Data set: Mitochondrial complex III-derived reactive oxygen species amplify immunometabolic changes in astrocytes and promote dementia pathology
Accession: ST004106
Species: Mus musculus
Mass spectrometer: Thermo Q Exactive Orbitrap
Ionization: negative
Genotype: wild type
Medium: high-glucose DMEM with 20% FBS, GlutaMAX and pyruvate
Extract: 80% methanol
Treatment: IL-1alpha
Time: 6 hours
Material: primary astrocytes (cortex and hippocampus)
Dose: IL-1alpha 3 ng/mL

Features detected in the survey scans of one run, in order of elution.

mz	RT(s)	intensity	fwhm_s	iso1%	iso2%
154.062	409	1.6e5	6	-	-
134.072	409	1.5e5	13	-	-
160.051	409	1.4e5	11	-	-
135.056	409	1.4e5	6	-	-
232.975	409	1.4e5	15	-	-
216.089	409	1.4e5	15	-	-
139.051	409	1.3e5	10	-	-
225.089	409	1.3e5	10	-	-
133.041	409	1.3e5	6	-	-
231.978	409	1.3e5	9	-	-
149.047	409	1.2e5	7	-	-
184.062	409	1.2e5	7	-	-
174.067	409	1.2e5	16	-	-
174.078	409	1.1e5	16	-	-
193.073	409	1.1e5	15	-	-
214.073	409	1.1e5	12	-	-
210.078	409	1.1e5	16	-	-
213.089	409	1.0e5	17	-	-
215.105	409	1.0e5	16	-	-
152.046	409	1.0e5	16	-	-
161.083	409	9.9e4	18	-	-
176.083	409	9.1e4	16	-	-
203.093	409	9.0e4	19	-	-
234.976	409	8.7e4	7	-	-
196.062	409	8.4e4	12	-	-
183.067	409	8.1e4	12	-	-
228.089	409	7.7e4	21	-	-
219.089	409	7.7e4	16	-	-
162.079	409	7.4e4	16	-	-
239.105	409	7.3e4	16	-	-
224.094	409	7.1e4	16	-	-
215.093	409	6.5e4	7	-	-
255.100	409	6.5e4	16	-	-
164.047	409	6.4e4	11	-	-
188.093	409	6.4e4	21	-	-
173.046	409	6.1e4	15	-	-
169.051	409	6.1e4	9	-	-
146.036	409	5.8e4	6	-	-
116.025	409	5.7e4	13	-	-
195.067	409	5.5e4	6	-	-
158.036	409	5.1e4	12	-	-
200.057	409	5.0e4	13	-	-
176.046	409	4.1e4	12	-	-
130.081	411	1.6e5	5	-	-
164.082	411	9.4e4	10	-	-
377.156	411	7.6e4	10	-	-
213.078	411	4.7e4	7	-	-
257.015	411	4.2e4	6	-	-
229.020	412	3.5e5	16	14	15
317.148	412	1.3e5	9	-	-
168.999	412	5.9e4	15	-	-
169.011	413	1.6e5	16	-	-
311.023	413	1.1e5	15	-	-
371.032	413	6.6e4	13	-	-
121.041	413	6.1e4	30	-	-
201.034	414	7.0e4	12	-	-
130.127	415	1.0e5	13	-	-
158.118	415	1.0e5	12	-	-
226.075	415	7.8e4	24	-	-
87.006	415	5.9e4	11	-	-
208.934	415	5.4e4	15	-	-
202.108	415	5.2e4	15	-	-
240.085	415	4.2e4	15	-	-
146.966	417	4.0e5	23	-	-
485.183	417	9.5e4	12	48	40
110.976	417	6.5e4	13	-	-
425.175	417	6.0e4	11	-	-
239.140	417	5.2e4	64	-	-
155.002	418	5.9e5	10	-	-
188.046	418	3.2e5	15	10	31
122.025	418	3.0e5	82	-	-
283.164	418	2.7e5	12	11	-
189.034	418	1.7e5	10	-	-
170.079	418	1.1e5	12	-	-
567.186	418	7.8e4	13	52	-
151.007	418	3.9e4	12	-	-
131.084	419	2.5e5	13	-	-
215.064	419	2.2e5	17	-	-
343.172	419	2.0e5	11	27	12
356.027	419	5.4e4	11	-	-
228.064	419	4.2e4	16	-	-
258.083	419	4.0e4	17	-	-
287.054	420	4.4e4	27	-	-
274.024	421	1.0e5	12	-	-
285.089	421	6.9e4	12	-	-
180.033	421	5.0e4	12	-	-
214.015	423	1.1e5	16	-	-
201.016	423	8.1e4	65	-	-
225.098	423	4.5e4	13	-	-
165.077	424	3.3e5	10	6	-
158.910	424	1.1e5	18	-	-
201.053	424	6.2e4	11	-	-
254.080	425	2.2e5	15	12	32
207.077	425	5.6e4	15	-	-
190.051	425	4.9e4	18	-	-
176.093	426	2.1e5	13	-	-
201.016	426	7.9e4	26	-	-
300.093	428	1.4e5	23	22	-
143.916	428	4.6e4	78	-	-
281.099	429	3.5e5	15	-	-
300.106	429	2.0e5	12	-	-
382.096	429	1.1e5	12	22	-
322.077	429	9.4e4	16	-	-
146.082	429	5.8e4	15	-	-
437.213	429	5.6e4	13	-	-
155.002	430	6.0e5	16	-	-
360.115	430	6.4e4	9	-	-
267.073	431	2.4e5	15	11	-
130.051	431	1.5e5	20	-	-
249.055	434	4.1e4	22	-	-
130.100	436	4.2e4	11	-	-
130.095	437	1.1e5	12	-	-
130.126	437	1.1e5	13	-	-
485.184	437	1.0e5	12	44	35
354.102	439	5.1e5	17	21	12
130.092	439	4.0e5	13	-	-
124.040	439	3.8e5	36	-	-
196.072	439	3.6e5	11	9	5
414.110	439	3.1e5	18	38	25
283.164	439	2.7e5	16	-	-
436.104	439	1.8e5	37	28	13
201.035	439	8.4e4	47	-	-
248.054	439	7.6e4	15	-	-
649.189	439	6.5e4	15	43	-
226.075	439	6.0e4	13	-	-
130.098	439	5.3e4	7	-	-
370.076	439	4.3e4	16	-	-
343.172	440	1.9e5	12	25	15
131.093	440	1.1e5	11	-	-
567.187	440	9.4e4	15	50	39
425.175	440	5.6e4	15	-	-
627.195	440	4.6e4	15	-	-
130.051	441	5.5e5	14	5	-
130.082	441	3.7e5	14	-	-
130.091	441	2.9e5	15	-	-
496.113	441	2.0e5	34	41	26
130.048	441	9.8e4	10	-	-
227.092	441	6.3e4	13	-	-
450.077	441	4.1e4	23	-	-
578.116	442	8.9e4	31	57	38
518.107	442	6.9e4	35	26	-
148.007	442	6.3e4	14	-	-
169.062	445	6.7e4	17	-	-
556.122	446	5.6e4	32	57	54
144.066	447	4.9e5	12	7	-
181.072	448	5.6e5	15	8	-
121.050	448	3.0e5	15	-	-
190.072	448	1.7e5	14	-	-
112.040	448	1.6e5	30	-	-
225.024	448	4.8e4	15	-	-
188.010	450	5.0e4	123	-	-
591.013	452	7.2e4	14	54	-
383.029	453	4.3e4	19	-	-
326.124	456	8.0e4	11	-	-
487.105	457	7.9e4	19	-	-
181.050	459	5.6e5	16	10	-
569.108	459	4.9e4	18	-	-
103.040	460	5.2e5	16	5	-
196.028	460	3.4e5	11	-	-
345.094	461	3.8e5	16	23	12
285.085	461	2.5e5	18	16	-
427.097	461	1.4e5	19	33	-
216.087	461	1.2e5	23	-	-
201.016	461	9.7e4	61	-	-
242.078	461	8.1e4	15	-	-
367.088	461	4.5e4	15	-	-
204.080	461	4.0e4	15	-	-
201.017	462	1.1e5	24	-	-
222.098	462	9.5e4	14	-	-
223.082	462	6.9e4	16	-	-
283.078	462	6.6e4	13	-	-
256.059	462	6.1e4	15	-	-
509.100	462	5.5e4	16	44	-
112.922	462	5.3e4	14	-	-
116.050	462	4.7e4	13	-	-
434.124	464	8.8e4	10	29	17
178.018	464	5.8e4	14	-	-
207.999	464	5.5e4	15	-	-
258.074	464	5.4e4	11	-	-
285.093	464	4.7e4	11	-	-
136.051	464	4.6e4	35	-	-
233.021	465	1.6e5	15	-	-
319.076	465	1.5e5	11	-	-
206.002	465	1.5e5	16	-	-
292.052	465	1.2e5	14	-	-
100.040	465	7.3e4	19	-	-
188.036	465	5.9e4	13	-	-
596.073	465	5.6e4	16	45	-
149.043	465	5.5e4	10	-	-
150.023	465	4.8e4	11	-	-
516.126	465	3.9e4	11	-	-
372.058	466	3.0e5	16	25	17
432.066	466	1.7e5	16	41	32
514.069	466	1.2e5	16	46	37
379.085	466	6.5e4	11	-	-
574.078	466	4.9e4	16	52	61
454.061	467	9.8e4	15	-	-
160.061	469	3.7e5	13	-	-
292.140	469	5.9e4	18	-	-
263.023	472	4.8e4	20	-	-
